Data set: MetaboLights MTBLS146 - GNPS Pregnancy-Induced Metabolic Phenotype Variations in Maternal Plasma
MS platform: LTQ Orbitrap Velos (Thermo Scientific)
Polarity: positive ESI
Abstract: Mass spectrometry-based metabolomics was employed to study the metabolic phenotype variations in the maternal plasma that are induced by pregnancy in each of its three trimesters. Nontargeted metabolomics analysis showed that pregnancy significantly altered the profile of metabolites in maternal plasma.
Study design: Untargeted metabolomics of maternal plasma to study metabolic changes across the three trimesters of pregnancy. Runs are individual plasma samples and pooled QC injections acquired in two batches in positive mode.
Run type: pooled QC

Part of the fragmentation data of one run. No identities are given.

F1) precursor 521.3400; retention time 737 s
{503.441, 999}
{504.300, 150}
{461.531, 77}

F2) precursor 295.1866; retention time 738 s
{232.943, 999}
{183.079, 622}
{277.293, 289}
{265.304, 120}
{251.114, 88}
{207.123, 78}
{234.016, 67}
{253.300, 61}
{238.232, 55}
{266.321, 52}
{250.306, 51}
{237.248, 49}
{197.187, 46}
{280.249, 46}

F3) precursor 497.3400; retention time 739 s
{478.684, 999}
{479.527, 588}
{185.188, 48}

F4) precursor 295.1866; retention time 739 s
{232.916, 999}
{183.068, 340}
{277.266, 211}
{250.865, 108}
{263.279, 96}
{265.179, 90}
{264.333, 87}
{233.963, 65}
{280.331, 41}
{218.952, 40}

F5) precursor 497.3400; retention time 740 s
{479.411, 999}
{185.138, 104}

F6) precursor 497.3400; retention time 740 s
{479.354, 999}
{185.081, 109}

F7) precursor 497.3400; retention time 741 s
{479.423, 999}
{184.107, 982}
{185.067, 95}

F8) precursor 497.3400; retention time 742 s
{184.106, 999}
{479.390, 731}
{185.091, 76}

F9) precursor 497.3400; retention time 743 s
{478.677, 999}
{479.440, 288}

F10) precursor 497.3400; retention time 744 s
{479.370, 999}
{185.098, 136}
{480.037, 72}

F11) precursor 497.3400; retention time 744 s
{184.113, 999}
{479.386, 754}
{185.077, 82}

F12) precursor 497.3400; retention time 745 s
{478.582, 999}
{184.079, 282}
{479.355, 267}

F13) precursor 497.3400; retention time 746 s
{184.086, 999}
{479.410, 737}
{185.077, 68}

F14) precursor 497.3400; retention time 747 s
{479.419, 999}
{185.107, 66}

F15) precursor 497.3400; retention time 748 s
{184.088, 999}
{479.411, 757}
{185.050, 82}

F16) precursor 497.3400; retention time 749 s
{184.082, 999}
{479.332, 750}
{185.045, 73}

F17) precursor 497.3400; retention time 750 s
{184.127, 999}
{479.406, 798}
{185.105, 73}

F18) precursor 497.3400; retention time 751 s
{184.108, 999}
{479.418, 830}
{185.078, 76}

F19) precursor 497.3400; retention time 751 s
{478.655, 999}
{184.111, 310}
{479.401, 255}

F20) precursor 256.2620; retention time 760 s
{88.087, 999}
{102.101, 957}
{116.133, 453}
{130.114, 232}
{186.161, 165}
{144.128, 164}
{158.155, 162}
{172.171, 141}
{200.140, 128}
{214.231, 99}
{83.071, 80}
{85.117, 59}
{114.155, 49}
{107.106, 46}

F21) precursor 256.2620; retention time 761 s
{88.124, 999}
{102.115, 957}
{116.131, 444}
{130.156, 199}
{186.180, 167}
{158.197, 165}
{144.152, 150}
{172.195, 145}
{200.217, 117}
{97.135, 97}
{214.210, 89}
{83.107, 81}
{135.134, 64}
{95.106, 55}

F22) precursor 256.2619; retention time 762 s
{102.088, 999}
{88.068, 941}
{116.128, 469}
{144.144, 202}
{130.116, 187}
{172.185, 174}
{186.155, 167}
{200.195, 160}
{158.128, 148}
{100.070, 106}
{95.094, 81}
{83.065, 77}
{111.104, 67}
{121.156, 54}

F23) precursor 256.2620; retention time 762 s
{88.106, 999}
{102.131, 969}
{116.116, 472}
{130.150, 202}
{172.185, 158}
{186.212, 152}
{144.146, 146}
{200.222, 128}
{158.183, 128}
{100.118, 97}
{97.103, 84}
{214.218, 76}
{135.087, 50}
{121.137, 50}

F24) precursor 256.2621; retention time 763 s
{88.104, 999}
{102.108, 993}
{116.119, 477}
{130.152, 213}
{144.132, 181}
{172.160, 174}
{186.164, 172}
{158.135, 164}
{200.208, 145}
{83.104, 101}
{214.261, 99}
{97.077, 90}
{95.098, 76}
{100.138, 72}

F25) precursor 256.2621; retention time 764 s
{102.100, 999}
{88.106, 881}
{116.130, 419}
{130.161, 204}
{186.199, 197}
{172.209, 183}
{200.195, 165}
{144.147, 163}
{158.131, 143}
{214.243, 82}
{95.109, 55}
{135.159, 49}
{93.131, 44}
{81.102, 43}

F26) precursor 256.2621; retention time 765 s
{88.083, 999}
{102.120, 983}
{116.106, 450}
{130.120, 218}
{186.155, 208}
{158.137, 181}
{144.121, 161}
{200.194, 154}
{172.156, 144}
{100.096, 97}
{214.230, 90}
{121.085, 59}
{111.144, 52}
{135.089, 52}

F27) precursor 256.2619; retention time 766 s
{88.096, 999}
{102.118, 949}
{116.155, 411}
{130.136, 210}
{158.139, 171}
{186.196, 159}
{144.137, 157}
{172.143, 137}
{200.201, 124}
{214.246, 115}
{83.110, 92}
{100.079, 65}
{135.143, 46}
{107.142, 45}

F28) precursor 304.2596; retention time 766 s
{272.046, 999}
{261.250, 803}
{203.227, 656}
{301.350, 647}
{228.973, 616}
{258.306, 602}
{247.247, 564}
{273.183, 485}
{300.341, 452}
{286.262, 379}
{149.180, 355}
{260.240, 334}
{276.331, 321}
{204.157, 313}

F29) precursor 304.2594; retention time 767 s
{285.246, 999}
{204.241, 734}
{203.194, 628}
{272.159, 502}
{288.266, 483}
{229.044, 480}
{279.788, 445}
{163.195, 433}
{274.270, 376}
{133.151, 348}
{231.117, 345}
{104.124, 317}
{243.101, 315}
{160.114, 289}

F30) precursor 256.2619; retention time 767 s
{88.078, 999}
{102.106, 942}
{116.117, 423}
{130.131, 192}
{172.122, 189}
{186.177, 177}
{144.133, 173}
{158.142, 149}
{200.246, 115}
{214.197, 99}
{97.133, 90}
{85.108, 76}
{95.091, 67}
{81.067, 64}

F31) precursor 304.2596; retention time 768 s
{273.241, 999}
{289.331, 925}
{203.258, 710}
{302.355, 648}
{202.078, 631}
{228.984, 598}
{204.153, 561}
{301.219, 473}
{262.195, 414}
{260.152, 397}
{261.175, 356}
{248.239, 294}
{246.299, 284}
{245.253, 280}

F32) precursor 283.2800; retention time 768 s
{265.332, 999}
{149.173, 236}
{178.155, 160}
{135.164, 157}
{163.153, 151}
{170.161, 137}
{177.192, 133}
{128.158, 133}
{156.163, 132}
{142.187, 123}
{136.126, 120}
{192.215, 119}
{199.153, 112}
{184.204, 108}

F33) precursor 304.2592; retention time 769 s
{228.981, 999}
{286.288, 985}
{203.130, 922}
{273.271, 767}
{276.298, 710}
{242.850, 674}
{301.294, 525}
{132.061, 497}
{275.131, 493}
{259.278, 454}
{272.157, 444}
{247.269, 438}
{290.179, 430}
{134.137, 419}

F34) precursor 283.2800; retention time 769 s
{248.291, 999}
{265.311, 449}
{163.148, 87}
{149.110, 86}
{150.169, 78}
{164.153, 76}
{135.125, 65}
{109.145, 64}
{128.147, 63}
{178.164, 58}
{177.164, 55}
{184.160, 51}
{136.159, 49}
{199.153, 47}

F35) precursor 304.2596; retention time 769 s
{247.235, 999}
{228.956, 686}
{272.146, 679}
{204.213, 652}
{202.164, 651}
{300.244, 527}
{261.152, 516}
{203.110, 500}
{245.049, 455}
{288.173, 397}
{285.319, 362}
{133.136, 334}
{205.138, 317}
{216.221, 315}

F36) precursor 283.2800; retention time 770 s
{266.333, 999}
{247.313, 179}
{149.175, 58}
{164.194, 55}
{266.972, 53}
{95.121, 53}
{135.163, 48}
{178.182, 46}
{150.160, 45}
{192.210, 45}
{136.172, 41}
{163.159, 40}

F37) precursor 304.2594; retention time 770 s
{247.233, 999}
{261.280, 952}
{205.159, 841}
{300.299, 659}
{260.261, 636}
{259.191, 623}
{233.223, 622}
{228.963, 615}
{275.337, 526}
{299.205, 497}
{201.254, 454}
{220.203, 435}
{191.195, 411}
{276.130, 401}

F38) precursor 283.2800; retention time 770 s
{266.330, 999}
{163.200, 61}
{135.177, 60}
{150.177, 59}
{266.957, 54}
{177.196, 41}

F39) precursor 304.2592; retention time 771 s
{204.076, 999}
{193.110, 961}
{233.264, 953}
{259.182, 656}
{121.130, 494}
{257.323, 461}
{175.191, 455}
{200.163, 450}
{285.695, 449}
{286.346, 430}
{166.216, 427}
{235.095, 404}
{228.950, 387}
{300.334, 375}

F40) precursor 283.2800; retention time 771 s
{266.316, 999}
{149.154, 75}
{135.158, 60}
{95.124, 59}
{163.176, 58}
{164.182, 54}
{150.161, 45}
{178.184, 44}
{177.173, 42}
{199.168, 41}
{184.206, 40}
{266.960, 40}

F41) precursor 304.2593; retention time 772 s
{301.365, 999}
{228.978, 594}
{233.194, 581}
{206.238, 509}
{261.301, 459}
{193.215, 369}
{275.256, 343}
{234.277, 341}
{207.249, 339}
{205.183, 304}
{195.183, 281}
{242.992, 280}
{163.214, 279}
{191.242, 279}

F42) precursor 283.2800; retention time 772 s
{265.325, 999}
{164.214, 225}
{149.152, 220}
{150.178, 206}
{135.143, 205}
{163.200, 175}
{95.117, 166}
{178.181, 150}
{192.219, 144}
{177.177, 141}
{227.205, 128}
{114.147, 126}
{213.257, 125}
{199.171, 122}

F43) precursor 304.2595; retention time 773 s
{203.210, 999}
{205.148, 955}
{233.251, 807}
{247.204, 767}
{207.093, 675}
{228.931, 638}
{261.200, 636}
{163.162, 581}
{248.234, 554}
{260.223, 535}
{249.173, 521}
{300.345, 521}
{289.184, 488}
{273.939, 474}

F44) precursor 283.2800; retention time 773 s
{266.312, 999}
{248.288, 817}
{265.329, 255}
{247.308, 215}
{135.156, 65}
{149.120, 54}
{150.166, 52}
{164.177, 49}
{163.161, 47}
{184.156, 43}
{128.136, 41}

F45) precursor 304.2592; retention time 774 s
{233.252, 999}
{229.017, 589}
{219.269, 557}
{275.306, 460}
{257.290, 421}
{149.166, 420}
{161.170, 378}
{248.120, 375}
{232.215, 360}
{258.325, 337}
{261.277, 335}
{221.236, 319}
{272.217, 317}
{205.173, 309}

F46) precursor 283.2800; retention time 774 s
{150.159, 999}
{178.219, 902}
{163.185, 859}
{109.148, 774}
{192.209, 753}
{185.202, 620}
{199.238, 548}
{142.172, 536}
{143.179, 477}
{139.151, 473}
{177.183, 472}
{212.267, 468}
{171.191, 457}
{170.196, 454}

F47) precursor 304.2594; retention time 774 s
{247.267, 999}
{233.254, 498}
{205.135, 409}
{175.144, 378}
{301.284, 331}
{246.308, 315}
{207.190, 303}
{249.295, 297}
{276.325, 264}
{275.325, 255}
{203.206, 254}
{283.701, 250}
{189.148, 249}
{234.234, 242}

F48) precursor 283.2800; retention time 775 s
{266.336, 999}
{265.287, 320}
{266.971, 74}
{95.117, 60}
{135.148, 58}
{192.184, 54}
{149.170, 53}
{163.184, 50}
{178.176, 50}
{150.143, 48}
{213.267, 47}
{128.150, 44}
{136.125, 43}
{199.253, 43}

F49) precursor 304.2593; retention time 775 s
{247.223, 999}
{219.216, 920}
{261.174, 840}
{259.293, 721}
{275.327, 613}
{301.340, 591}
{286.323, 556}
{299.318, 548}
{243.240, 507}
{221.234, 432}
{287.162, 420}
{202.245, 408}
{248.217, 393}
{228.918, 363}

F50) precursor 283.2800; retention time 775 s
{266.326, 999}
{248.299, 839}
{267.006, 65}
{135.134, 61}
{149.133, 51}
{213.218, 48}
{164.170, 48}
{95.118, 45}
{178.151, 45}
{150.142, 43}
{136.139, 42}
{128.106, 40}

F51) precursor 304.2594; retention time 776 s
{247.276, 999}
{261.284, 414}
{259.257, 384}
{233.245, 374}
{228.879, 359}
{299.308, 353}
{205.245, 337}
{248.262, 326}
{203.169, 322}
{221.182, 320}
{275.291, 317}
{177.202, 310}
{301.377, 264}
{286.277, 263}

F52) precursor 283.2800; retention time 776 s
{266.308, 999}
{248.261, 768}
{247.293, 185}
{164.136, 56}
{150.109, 54}
{149.148, 52}
{95.089, 49}
{178.140, 44}
{97.111, 44}
{111.140, 43}
{163.134, 42}
{135.157, 41}
{213.243, 40}

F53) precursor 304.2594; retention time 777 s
{247.154, 999}
{261.227, 599}
{193.138, 556}
{233.221, 541}
{205.141, 476}
{228.800, 465}
{149.139, 448}
{133.111, 441}
{248.165, 431}
{301.352, 417}
{274.160, 407}
{249.152, 338}
{285.167, 323}
{231.268, 322}

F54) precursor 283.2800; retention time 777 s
{266.312, 999}
{248.297, 788}
{247.305, 194}
{266.988, 79}
{149.128, 70}
{135.164, 55}
{178.202, 48}
{164.159, 46}
{111.136, 43}
{128.156, 43}
{114.152, 43}

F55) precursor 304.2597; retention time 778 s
{247.216, 999}
{233.174, 788}
{219.156, 787}
{258.227, 717}
{248.270, 677}
{260.281, 663}
{259.284, 610}
{175.192, 571}
{203.195, 566}
{301.350, 496}
{299.292, 460}
{272.098, 455}
{163.175, 414}
{231.270, 377}

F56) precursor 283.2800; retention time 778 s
{266.334, 999}
{248.311, 802}
{267.029, 93}
{149.146, 63}
{135.153, 51}
{192.168, 50}
{95.112, 49}
{163.167, 47}
{150.171, 44}

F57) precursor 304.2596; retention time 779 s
{247.160, 999}
{233.160, 797}
{259.299, 748}
{203.229, 626}
{275.153, 614}
{228.890, 569}
{261.167, 553}
{248.250, 535}
{205.167, 506}
{255.060, 492}
{219.143, 488}
{232.276, 416}
{286.309, 413}
{301.359, 411}

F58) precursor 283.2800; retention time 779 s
{266.288, 999}
{248.282, 784}
{265.313, 339}
{247.285, 303}
{149.110, 57}
{163.141, 56}
{150.110, 56}
{109.138, 54}
{95.100, 54}
{267.089, 51}
{111.125, 51}
{135.105, 50}
{164.165, 48}
{192.151, 41}

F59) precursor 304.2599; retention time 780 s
{247.220, 999}
{229.010, 763}
{219.206, 676}
{261.273, 663}
{259.318, 639}
{301.296, 584}
{272.199, 531}
{233.245, 485}
{273.249, 421}
{300.270, 409}
{248.313, 386}
{205.118, 357}
{161.200, 350}
{175.185, 340}

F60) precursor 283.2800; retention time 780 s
{248.304, 999}
{265.324, 414}
{247.313, 353}
{149.117, 86}
{267.121, 84}
{135.129, 70}
{253.050, 67}
{114.130, 66}
{95.106, 63}
{164.122, 56}
{178.158, 56}
{163.149, 55}
{128.117, 53}
{136.132, 52}

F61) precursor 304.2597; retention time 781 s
{247.264, 999}
{233.211, 655}
{301.326, 500}
{259.291, 442}
{203.188, 419}
{286.355, 353}
{275.251, 335}
{193.189, 299}
{285.301, 291}
{272.196, 277}
{299.219, 274}
{245.184, 264}
{221.242, 254}
{229.118, 253}

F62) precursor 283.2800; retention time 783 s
{266.322, 999}
{267.032, 124}
{149.152, 68}
{95.107, 65}
{135.141, 63}
{252.960, 60}
{163.199, 60}
{178.188, 50}
{177.181, 50}
{164.188, 48}
{192.163, 47}
{150.130, 42}
{142.147, 41}

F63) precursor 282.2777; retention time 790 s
{266.012, 999}
{163.212, 835}
{149.143, 817}
{177.224, 572}
{212.254, 527}
{191.213, 472}
{151.200, 466}
{198.193, 444}
{267.118, 444}
{170.200, 418}
{226.286, 360}
{156.206, 332}
{167.196, 297}
{139.183, 296}

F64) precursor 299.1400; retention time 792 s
{271.156, 999}
{284.188, 275}
{240.146, 235}
{255.188, 195}
{239.151, 188}
{257.183, 180}
{254.166, 173}
{282.178, 166}
{272.191, 144}
{226.122, 133}
{281.203, 115}
{212.135, 82}
{256.166, 77}
{238.161, 70}

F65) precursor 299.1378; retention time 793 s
{271.224, 999}
{284.192, 269}
{240.155, 216}
{255.205, 193}
{239.173, 184}
{257.196, 175}
{254.188, 163}
{282.203, 145}
{226.160, 131}
{281.273, 120}
{272.184, 111}
{256.169, 76}
{212.141, 73}
{225.146, 68}

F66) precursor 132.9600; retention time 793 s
{101.032, 999}
{89.010, 806}
{105.129, 112}
{87.042, 71}

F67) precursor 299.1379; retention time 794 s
{271.179, 999}
{284.162, 253}
{240.171, 225}
{255.222, 177}
{282.188, 175}
{239.160, 174}
{257.208, 168}
{254.191, 167}
{226.127, 135}
{272.172, 112}
{281.223, 93}
{238.163, 72}
{256.189, 71}
{212.129, 64}

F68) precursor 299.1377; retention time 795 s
{271.243, 999}
{284.219, 293}
{240.163, 227}
{239.195, 192}
{257.222, 179}
{255.229, 173}
{272.234, 165}
{254.205, 160}
{282.212, 157}
{226.184, 136}
{281.244, 101}
{256.244, 89}
{198.158, 77}
{212.164, 76}

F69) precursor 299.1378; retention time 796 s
{271.235, 999}
{284.211, 274}
{240.196, 208}
{255.214, 185}
{239.187, 177}
{257.229, 172}
{254.215, 165}
{272.224, 160}
{282.213, 151}
{226.158, 135}
{212.145, 99}
{281.268, 83}
{256.218, 79}
{238.214, 74}

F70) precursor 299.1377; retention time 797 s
{271.230, 999}
{284.211, 305}
{240.194, 239}
{255.213, 190}
{239.191, 188}
{257.205, 178}
{282.193, 164}
{254.208, 152}
{226.180, 149}
{272.242, 131}
{281.141, 111}
{212.176, 82}
{256.213, 72}
{238.174, 72}

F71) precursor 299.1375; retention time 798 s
{271.210, 999}
{284.202, 293}
{240.191, 237}
{255.226, 192}
{257.177, 176}
{254.182, 167}
{282.196, 167}
{272.182, 166}
{239.155, 164}
{226.152, 132}
{281.233, 111}
{256.199, 96}
{225.137, 80}
{211.142, 68}

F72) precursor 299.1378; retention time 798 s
{271.247, 999}
{284.241, 298}
{240.202, 223}
{282.222, 200}
{255.257, 197}
{257.232, 194}
{239.202, 169}
{272.243, 158}
{254.228, 156}
{226.176, 144}
{281.345, 90}
{256.215, 79}
{225.185, 78}
{227.185, 68}

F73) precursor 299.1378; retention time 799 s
{271.224, 999}
{284.235, 300}
{240.193, 232}
{257.173, 202}
{239.176, 188}
{282.171, 186}
{255.231, 171}
{254.222, 162}
{226.155, 148}
{272.226, 143}
{256.230, 103}
{281.239, 102}
{225.154, 88}
{253.208, 83}

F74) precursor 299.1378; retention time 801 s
{271.263, 999}
{284.214, 282}
{240.219, 221}
{255.272, 188}
{239.230, 187}
{282.241, 179}
{257.241, 177}
{254.239, 164}
{226.183, 124}
{272.236, 116}
{281.321, 103}
{212.207, 88}
{225.188, 76}
{256.229, 75}

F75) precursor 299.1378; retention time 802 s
{271.216, 999}
{284.214, 283}
{240.159, 238}
{255.232, 182}
{257.206, 175}
{239.140, 175}
{282.177, 165}
{254.199, 151}
{226.126, 140}
{272.189, 124}
{281.208, 95}
{256.198, 91}
{225.150, 73}
{212.130, 72}

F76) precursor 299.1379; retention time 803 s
{271.223, 999}
{284.182, 280}
{240.169, 226}
{255.217, 186}
{239.157, 177}
{282.188, 170}
{257.193, 169}
{254.207, 162}
{226.142, 130}
{272.182, 127}
{281.259, 113}
{212.186, 83}
{238.202, 80}
{256.206, 70}

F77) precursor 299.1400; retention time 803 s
{271.217, 999}
{284.167, 271}
{240.180, 220}
{239.173, 189}
{257.191, 182}
{255.214, 171}
{282.208, 167}
{254.185, 161}
{226.161, 123}
{272.210, 108}
{281.224, 106}
{256.187, 82}
{212.121, 69}
{253.159, 67}

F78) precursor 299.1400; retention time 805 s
{271.230, 999}
{284.208, 290}
{240.199, 223}
{257.235, 185}
{239.197, 177}
{255.219, 171}
{254.206, 158}
{282.186, 146}
{272.219, 134}
{226.139, 120}
{281.249, 102}
{256.201, 76}
{212.226, 73}
{238.223, 72}

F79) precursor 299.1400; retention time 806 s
{271.238, 999}
{284.208, 293}
{240.182, 248}
{255.218, 202}
{239.168, 200}
{282.183, 175}
{257.213, 174}
{254.207, 152}
{272.209, 126}
{226.145, 124}
{281.240, 107}
{238.229, 82}
{212.146, 76}
{256.199, 76}

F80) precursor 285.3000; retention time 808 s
{200.223, 999}
{186.203, 984}
{214.262, 979}
{130.162, 856}
{144.168, 733}
{172.220, 731}
{158.170, 673}
{100.134, 344}
{135.148, 341}
{121.164, 294}
{149.154, 214}
{163.191, 197}
{215.244, 175}
{201.183, 127}

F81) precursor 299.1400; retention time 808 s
{271.208, 999}
{284.168, 299}
{240.191, 232}
{255.223, 193}
{257.221, 192}
{239.183, 181}
{254.214, 172}
{282.175, 166}
{226.129, 134}
{272.205, 122}
{281.226, 119}
{256.188, 86}
{212.120, 84}
{225.136, 70}

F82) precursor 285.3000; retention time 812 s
{200.232, 999}
{186.233, 938}
{172.214, 842}
{107.132, 316}
{149.182, 246}
{125.148, 214}
{187.217, 130}
{139.147, 123}
{163.200, 117}
{229.269, 117}
{239.181, 96}
{267.288, 93}
{240.269, 77}

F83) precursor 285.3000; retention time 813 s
{102.136, 999}
{116.147, 490}
{214.253, 241}
{200.207, 232}
{186.157, 228}
{130.155, 223}
{172.186, 195}
{228.272, 188}
{158.180, 171}
{144.156, 170}
{242.298, 106}
{111.139, 77}
{100.108, 74}
{121.133, 73}

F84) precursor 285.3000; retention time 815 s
{116.133, 999}
{200.191, 517}
{186.144, 478}
{214.252, 439}
{130.132, 427}
{172.182, 406}
{158.159, 343}
{228.263, 339}
{144.143, 279}
{100.130, 168}
{95.124, 167}
{121.121, 157}
{111.125, 149}
{107.121, 132}

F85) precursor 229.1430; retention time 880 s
{211.170, 999}
{147.085, 444}
{129.102, 385}
{193.130, 105}
{197.054, 67}
{111.108, 64}
{141.137, 56}
{199.069, 47}

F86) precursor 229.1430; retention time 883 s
{211.144, 999}
{147.052, 451}
{129.104, 380}
{193.109, 94}
{197.017, 73}
{111.081, 61}
{141.090, 47}
{83.092, 44}

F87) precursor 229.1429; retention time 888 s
{211.117, 999}
{147.076, 451}
{129.101, 337}
{193.110, 111}
{197.035, 79}
{111.094, 78}
{141.152, 45}
{187.111, 44}
{199.008, 43}

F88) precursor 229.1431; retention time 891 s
{211.122, 999}
{147.049, 481}
{129.103, 360}
{193.129, 131}
{197.042, 89}
{111.099, 81}
{199.004, 52}
{141.063, 40}

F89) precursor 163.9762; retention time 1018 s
{131.972, 999}
{133.973, 444}
{118.000, 176}
{135.145, 41}

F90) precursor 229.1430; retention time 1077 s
{211.163, 999}
{147.085, 440}
{129.100, 361}
{193.161, 117}
{111.104, 84}
{197.093, 46}
{141.152, 43}

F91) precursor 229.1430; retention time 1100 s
{211.132, 999}
{147.112, 435}
{129.101, 372}
{193.135, 118}
{111.104, 75}
{197.112, 42}
{141.130, 41}
